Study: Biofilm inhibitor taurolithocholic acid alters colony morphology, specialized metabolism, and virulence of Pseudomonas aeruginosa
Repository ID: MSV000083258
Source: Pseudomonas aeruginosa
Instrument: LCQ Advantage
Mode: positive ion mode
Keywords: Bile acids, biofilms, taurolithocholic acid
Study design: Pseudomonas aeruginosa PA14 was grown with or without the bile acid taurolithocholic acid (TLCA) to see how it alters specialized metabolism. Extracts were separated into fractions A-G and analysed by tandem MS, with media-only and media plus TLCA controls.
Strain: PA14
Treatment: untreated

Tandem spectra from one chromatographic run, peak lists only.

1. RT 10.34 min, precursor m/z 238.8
> 25 %: 162.8, 220.8, 226.9
≤ 25 %: 224.2, 206.8, 196.5, 122.5, 239.0, 82.7, 116.8

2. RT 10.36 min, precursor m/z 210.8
> 25 %: 148.8, 210.7
≤ 25 %: 196.5, 192.9, 108.6, 122.5, 164.8, 182.7, 174.7

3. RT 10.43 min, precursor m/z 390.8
> 25 %: 148.9, 278.6, 166.6
≤ 25 %: 260.3, 259.2

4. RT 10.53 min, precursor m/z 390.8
> 25 %: 148.9, 278.6, 166.6
≤ 25 %: 260.6, 278.0, 260.0, 162.9, 112.5, 148.3

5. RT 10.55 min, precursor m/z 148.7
> 25 %: 116.6, 148.8, 134.4
≤ 25 %: 130.7, 129.7, 120.7, 117.8, 84.8

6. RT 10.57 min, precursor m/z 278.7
> 25 %: 204.6, 148.7
≤ 25 %: 260.7, 202.6, 264.1, 220.7, 263.2, 201.7, 166.7, 250.3

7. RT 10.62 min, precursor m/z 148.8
> 25 %: 148.9, 116.5, 134.6
≤ 25 %: 120.7, 129.7, 72.6, 78.6, 133.8

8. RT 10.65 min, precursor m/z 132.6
> 25 %: 118.5, 100.7
≤ 25 %: 85.6, 100.1, 87.8, 88.6, 114.8, 132.8, 104.7, 69.9

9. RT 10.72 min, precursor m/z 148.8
> 25 %: 116.5, 148.7, 134.5
≤ 25 %: 133.4, 120.9, 75.8, 130.7, 101.7, 115.1, 115.9

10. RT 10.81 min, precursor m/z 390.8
> 25 %: 148.8, 278.6, 166.6
≤ 25 %: 260.6, 259.9, 259.0

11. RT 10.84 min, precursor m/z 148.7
> 25 %: 148.8, 116.4, 134.3
≤ 25 %: 106.6, 130.7, 98.8

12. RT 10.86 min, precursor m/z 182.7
> 25 %: 154.6
≤ 25 %: 182.7, 126.6

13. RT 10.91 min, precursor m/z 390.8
> 25 %: 148.9, 278.6, 166.6
≤ 25 %: 260.4, 112.3

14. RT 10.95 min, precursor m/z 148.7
> 25 %: 116.5, 148.8, 134.5
≤ 25 %: 92.6, 106.6, 129.7, 102.4, 119.9, 130.9

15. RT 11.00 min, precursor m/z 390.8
> 25 %: 148.8, 278.6, 166.6
≤ 25 %: 260.3, 112.5

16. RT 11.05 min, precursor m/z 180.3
> 25 %: 162.7, 180.0
≤ 25 %: 165.5, 166.4, 134.8, 56.5, 151.5, 148.8, 106.6, 163.5

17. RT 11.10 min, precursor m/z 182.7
> 25 %: 154.6
≤ 25 %: 182.7, 126.6

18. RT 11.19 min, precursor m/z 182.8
> 25 %: 154.6
≤ 25 %: 182.7, 126.6

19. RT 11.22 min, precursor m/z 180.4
> 25 %: 162.8
≤ 25 %: 148.8, 147.8, 165.3, 104.6, 161.3, 122.5, 136.4, 135.2, 149.7

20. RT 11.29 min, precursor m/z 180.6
> 25 %: 162.7, 122.8, 148.6
≤ 25 %: 105.7, 180.7, 104.7, 95.8, 165.9, 147.5, 134.3

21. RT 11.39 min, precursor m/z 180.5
> 25 %: 162.6
≤ 25 %: 165.1, 148.4, 122.6, 145.7, 180.8, 152.5, 110.5, 104.8, 165.9

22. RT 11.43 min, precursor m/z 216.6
> 25 %: 198.5, 112.8
≤ 25 %: 216.7, 199.2, 142.8, 128.7, 89.8, 190.6, 180.9, 98.4

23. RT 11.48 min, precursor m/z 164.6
> 25 %: 132.6, 150.5, 131.6, 104.6, 120.0
≤ 25 %: 149.6, 164.6, 106.5, 89.5, 148.2

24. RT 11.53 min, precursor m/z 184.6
> 25 %: 155.6, 166.8, 165.3, 157.2, 184.8, 170.4
≤ 25 %: 154.6, 152.6, 169.5, 68.4

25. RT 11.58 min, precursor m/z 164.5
> 25 %: 132.7, 150.4, 164.9, 104.8, 133.6, 149.8
≤ 25 %: 131.4, 148.9, 145.7, 146.5

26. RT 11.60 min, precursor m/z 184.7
> 25 %: 156.6, 166.8, 155.6, 184.7, 148.6, 138.9, 152.8
≤ 25 %: 82.5, 98.7, 100.7

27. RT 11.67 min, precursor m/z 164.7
> 25 %: 150.4, 132.7, 149.7, 164.8, 104.7
≤ 25 %: 128.8, 162.7, 133.8, 131.6, 135.8

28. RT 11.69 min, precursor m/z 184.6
> 25 %: 166.8, 184.7, 155.6, 170.7, 154.6, 182.9, 126.6, 128.8
≤ 25 %: 156.7, 122.8

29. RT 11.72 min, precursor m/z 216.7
> 25 %: 198.6, 216.9, 110.7
≤ 25 %: 177.7, 116.5, 128.6, 152.8, 197.9, 157.1, 96.7

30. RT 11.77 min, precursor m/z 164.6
> 25 %: 132.6, 149.9, 150.6
≤ 25 %: 120.6, 164.5, 133.5, 131.4, 105.8, 98.4, 108.5

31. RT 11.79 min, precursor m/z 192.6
> 25 %: 174.0, 192.7, 114.5, 177.8, 72.7, 138.7, 174.7, 159.1
≤ 25 %: 145.7, 146.9

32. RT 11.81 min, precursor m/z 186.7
> 25 %: 168.8, 154.6, 122.9, 168.0, 171.7, 186.5, 172.6
≤ 25 %: 133.3, 123.7, 140.6

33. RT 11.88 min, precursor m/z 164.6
> 25 %: 132.7, 150.4, 131.8, 149.6, 164.6, 120.7
≤ 25 %: 149.0, 141.4, 106.1, 146.6

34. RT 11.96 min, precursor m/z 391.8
> 25 %: 148.9, 278.6, 166.6, 260.4
≤ 25 %: 279.7

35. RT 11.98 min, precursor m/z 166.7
> 25 %: 134.6, 152.4, 166.9, 148.7
≤ 25 %: 104.6, 119.8, 131.0, 151.6, 122.5, 120.9

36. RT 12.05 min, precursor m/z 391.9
> 25 %: 278.6, 148.9, 260.3, 166.7
≤ 25 %: 259.0, 112.6, 279.8

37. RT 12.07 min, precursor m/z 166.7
> 25 %: 166.9, 152.5, 148.6, 104.7, 134.4
≤ 25 %: 119.8, 151.3, 149.7, 140.4

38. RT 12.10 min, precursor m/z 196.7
> 25 %: 163.6, 178.7, 181.5
≤ 25 %: 164.6, 197.0, 97.6, 182.2, 95.0, 56.5, 168.9

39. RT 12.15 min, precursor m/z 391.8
> 25 %: 278.6, 148.9, 260.3, 166.6
≤ 25 %: 277.6, 112.5, 279.8

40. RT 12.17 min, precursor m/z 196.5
> 25 %: 163.6, 181.4
≤ 25 %: 178.8, 164.7, 150.7, 182.4, 196.9, 95.5, 168.7, 140.7

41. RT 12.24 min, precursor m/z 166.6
> 25 %: 152.6, 133.4, 148.9, 166.7
≤ 25 %: 119.9, 147.8, 134.6, 151.8, 105.6, 104.6

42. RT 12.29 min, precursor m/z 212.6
> 25 %: 212.9, 195.0, 151.9, 176.8
≤ 25 %: 166.5, 193.7, 120.9, 149.7, 195.8, 190.4

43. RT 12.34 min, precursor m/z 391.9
> 25 %: 278.6, 148.8, 166.6, 260.3
≤ 25 %: 167.7, 112.6

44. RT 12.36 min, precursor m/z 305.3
> 25 %: 286.7, 258.1, 221.8
≤ 25 %: 147.7, 228.9, 221.1, 272.4, 305.3

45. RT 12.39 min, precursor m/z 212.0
> 25 %: 179.7, 194.7, 212.1, 149.9, 167.0, 208.8, 184.5
≤ 25 %: 193.8, 169.7, 97.6

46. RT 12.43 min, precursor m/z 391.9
> 25 %: 148.8, 278.7, 166.6, 260.4
≤ 25 %: 259.8, 149.8, 279.8, 112.7, 258.6

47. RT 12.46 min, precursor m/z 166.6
> 25 %: 148.6, 152.5, 119.8, 104.7, 166.9, 151.2, 80.5
≤ 25 %: 133.3, 134.6, 122.8

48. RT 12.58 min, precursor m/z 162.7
> 25 %: 162.8, 106.7, 148.5, 104.7, 116.5
≤ 25 %: 88.7, 144.9, 119.7, 144.0, 149.5

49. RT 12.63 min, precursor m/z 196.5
> 25 %: 163.5, 181.4
≤ 25 %: 149.6, 112.8

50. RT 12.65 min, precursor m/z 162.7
> 25 %: 162.8, 106.6, 130.8, 148.6, 104.7
≤ 25 %: 134.7, 144.6, 118.7, 152.5, 147.5

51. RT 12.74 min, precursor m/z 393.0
> 25 %: 279.7, 148.8, 278.7, 149.8, 261.4
≤ 25 %: 166.5, 260.6, 167.7, 259.3, 393.1

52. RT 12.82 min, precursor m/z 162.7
> 25 %: 162.8, 106.7, 116.3
≤ 25 %: 144.7, 130.4, 88.5, 120.7, 148.7, 104.8, 83.9

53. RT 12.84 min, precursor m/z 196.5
> 25 %: 163.5
≤ 25 %: 181.2, 160.8, 178.7, 122.9, 152.8, 161.9, 166.6

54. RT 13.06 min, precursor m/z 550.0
> 25 %: 550.0, 329.9, 503.5
≤ 25 %: 532.1, 540.0, 238.3, 403.2, 512.9, 526.4, 517.6

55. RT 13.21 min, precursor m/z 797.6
> 25 %: 667.4, 649.2, 766.9
≤ 25 %: 692.9, 650.0

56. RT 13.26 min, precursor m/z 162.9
> 25 %: 106.7, 148.5, 162.8, 144.7
≤ 25 %: 100.7, 104.9, 130.7, 116.8, 145.7, 88.5

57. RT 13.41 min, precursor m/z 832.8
> 25 %: 354.9, 264.3, 298.4, 822.0, 786.8, 358.7, 713.8, 681.0
≤ 25 %: 620.7, 691.5

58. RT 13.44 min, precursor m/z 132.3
> 25 %: 118.5, 100.7, 85.7
≤ 25 %: 114.7, 132.6, 130.5, 116.8

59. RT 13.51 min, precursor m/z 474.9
> 25 %: 475.0, 352.3, 457.8, 380.1, 362.7, 348.9, 334.6, 456.8
≤ 25 %: 394.3, 361.2

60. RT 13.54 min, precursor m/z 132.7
> 25 %: 118.5, 100.6
≤ 25 %: 85.6, 86.7, 88.7, 104.7, 54.5, 132.5

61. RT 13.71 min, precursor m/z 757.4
> 25 %: 298.3, 502.6, 358.4, 282.5, 738.6
≤ 25 %: 268.8, 311.8, 485.5, 428.8, 695.3

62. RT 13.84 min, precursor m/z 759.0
> 25 %: 502.8, 298.4, 299.4, 280.7, 429.8
≤ 25 %: 428.7, 358.3, 354.9, 588.1, 282.2

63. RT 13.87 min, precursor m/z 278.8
> 25 %: 204.5, 148.7, 260.7, 250.2, 264.3, 214.6
≤ 25 %: 270.7, 246.0, 161.1, 279.1

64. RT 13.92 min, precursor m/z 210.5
> 25 %: 148.8
≤ 25 %: 196.8, 210.7, 192.9, 177.5, 183.1, 164.1, 149.4, 195.4

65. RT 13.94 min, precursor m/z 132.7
> 25 %: 118.5
≤ 25 %: 132.6, 100.7, 85.8, 87.7, 114.5

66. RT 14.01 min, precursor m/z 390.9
> 25 %: 148.9, 278.6, 166.6
≤ 25 %: 260.3

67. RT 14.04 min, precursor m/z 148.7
> 25 %: 116.6, 148.9, 134.5, 115.9
≤ 25 %: 130.5, 120.7

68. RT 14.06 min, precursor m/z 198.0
> 25 %: 178.7, 197.6, 179.6, 168.8, 180.7, 140.9, 84.7, 184.0
≤ 25 %: 165.5, 169.9

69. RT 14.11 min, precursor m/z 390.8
> 25 %: 148.9, 278.7, 166.6
≤ 25 %: 260.1, 277.9, 112.5

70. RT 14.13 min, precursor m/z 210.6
> 25 %: 148.8, 210.7
≤ 25 %: 140.9, 177.2, 122.6, 192.1, 197.0

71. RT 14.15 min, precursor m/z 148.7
> 25 %: 116.5, 148.9, 134.4
≤ 25 %: 130.8, 87.6, 72.7, 129.6

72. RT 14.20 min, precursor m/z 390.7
> 25 %: 148.8, 278.6, 166.6
≤ 25 %: 260.3

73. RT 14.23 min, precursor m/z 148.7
> 25 %: 116.6, 148.7, 134.5
≤ 25 %: 130.8, 101.9, 72.7, 132.7

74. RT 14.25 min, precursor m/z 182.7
> 25 %: 154.6, 182.7
≤ 25 %: 126.6

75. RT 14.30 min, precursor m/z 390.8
> 25 %: 148.9, 278.7, 166.7, 260.4
≤ 25 %: 112.5

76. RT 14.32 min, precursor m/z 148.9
> 25 %: 116.5, 148.8, 134.4
≤ 25 %: 115.3

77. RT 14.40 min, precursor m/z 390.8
> 25 %: 148.8, 278.6, 166.7
≤ 25 %: 260.4, 259.8

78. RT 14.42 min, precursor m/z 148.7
> 25 %: 116.5, 134.5, 148.9
≤ 25 %: 120.8, 129.8, 72.7

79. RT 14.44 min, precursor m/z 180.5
> 25 %: 162.7, 104.7
≤ 25 %: 180.8, 122.7, 148.7, 152.3, 162.1, 147.6, 165.6, 133.5

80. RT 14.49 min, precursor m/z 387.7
> 25 %: 343.7, 342.7, 370.6
≤ 25 %: 387.8, 334.4, 381.4, 204.7, 300.0, 183.0, 368.9

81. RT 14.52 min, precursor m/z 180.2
> 25 %: 162.7, 162.1, 147.6, 122.7, 165.6
≤ 25 %: 179.9, 104.9, 151.9

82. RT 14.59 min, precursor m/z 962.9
> 25 %: 726.0, 919.4, 904.8, 785.4, 564.1, 951.7, 810.5, 744.5
≤ 25 %: 809.8, 915.8

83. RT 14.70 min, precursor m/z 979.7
> 25 %: 428.7, 502.6, 358.4, 298.3, 414.7, 354.5, 340.8
≤ 25 %: 344.5, 356.5, 324.9

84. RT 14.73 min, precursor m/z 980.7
> 25 %: 428.6, 358.3, 429.7, 298.4, 503.7, 299.6, 359.3, 325.0, 280.8
≤ 25 %: 296.7

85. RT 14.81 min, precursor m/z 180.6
> 25 %: 162.7, 180.9
≤ 25 %: 122.6, 147.7, 110.9, 166.3, 148.6, 134.3, 120.9, 164.0

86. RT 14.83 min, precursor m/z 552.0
> 25 %: 539.2, 532.6, 438.5, 535.8, 551.8, 482.0, 272.7, 452.5
≤ 25 %: 475.0, 250.5

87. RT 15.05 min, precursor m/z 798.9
> 25 %: 523.0, 778.6, 644.7, 658.6, 779.7, 750.3, 736.5, 518.3
≤ 25 %: 713.7, 461.0

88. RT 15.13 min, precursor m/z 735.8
> 25 %: 729.9, 587.8, 480.5, 271.4, 493.0, 672.3, 718.2
≤ 25 %: 719.2, 487.9, 580.2

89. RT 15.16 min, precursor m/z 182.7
> 25 %: 154.6
≤ 25 %: 182.7, 126.6

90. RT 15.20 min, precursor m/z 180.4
> 25 %: 162.7, 180.0, 104.6, 115.6
≤ 25 %: 180.6, 123.0, 161.8, 134.5, 103.8

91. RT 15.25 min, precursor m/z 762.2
> 25 %: 757.9, 762.2, 527.5, 546.0, 742.8, 298.5, 360.6, 300.6, 322.7, 747.9

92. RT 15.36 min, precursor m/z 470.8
> 25 %: 471.1, 438.6, 459.5, 361.8, 461.4
≤ 25 %: 442.3, 448.3, 300.7, 385.0, 433.9

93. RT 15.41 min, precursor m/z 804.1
> 25 %: 412.9, 804.1
≤ 25 %: 525.7, 772.2, 404.0, 655.4, 264.4, 789.7, 782.3, 669.8

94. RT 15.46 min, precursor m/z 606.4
> 25 %: 467.5, 606.2, 591.1, 438.2, 573.9
≤ 25 %: 571.2, 498.1, 518.9, 588.0

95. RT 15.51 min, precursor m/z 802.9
> 25 %: 598.4, 609.4, 802.6, 779.2, 737.7, 735.2, 782.5, 471.8, 785.3, 475.9

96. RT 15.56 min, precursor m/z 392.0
> 25 %: 278.6, 148.9, 166.6, 260.4
≤ 25 %: 259.6, 279.6, 149.9, 112.5

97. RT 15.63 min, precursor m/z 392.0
> 25 %: 278.7, 148.8, 166.6, 260.3
≤ 25 %: 112.5, 278.1, 279.7, 149.6

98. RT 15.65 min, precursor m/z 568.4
> 25 %: 545.6, 296.8, 551.4, 508.1, 508.8, 373.5, 293.6, 456.6, 227.5
≤ 25 %: 231.4

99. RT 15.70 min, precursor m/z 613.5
> 25 %: 385.6, 513.0, 536.2, 581.9, 314.8
≤ 25 %: 298.2, 527.9, 550.2

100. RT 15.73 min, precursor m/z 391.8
> 25 %: 278.6, 148.8, 166.6, 260.4
≤ 25 %: 259.0, 112.6
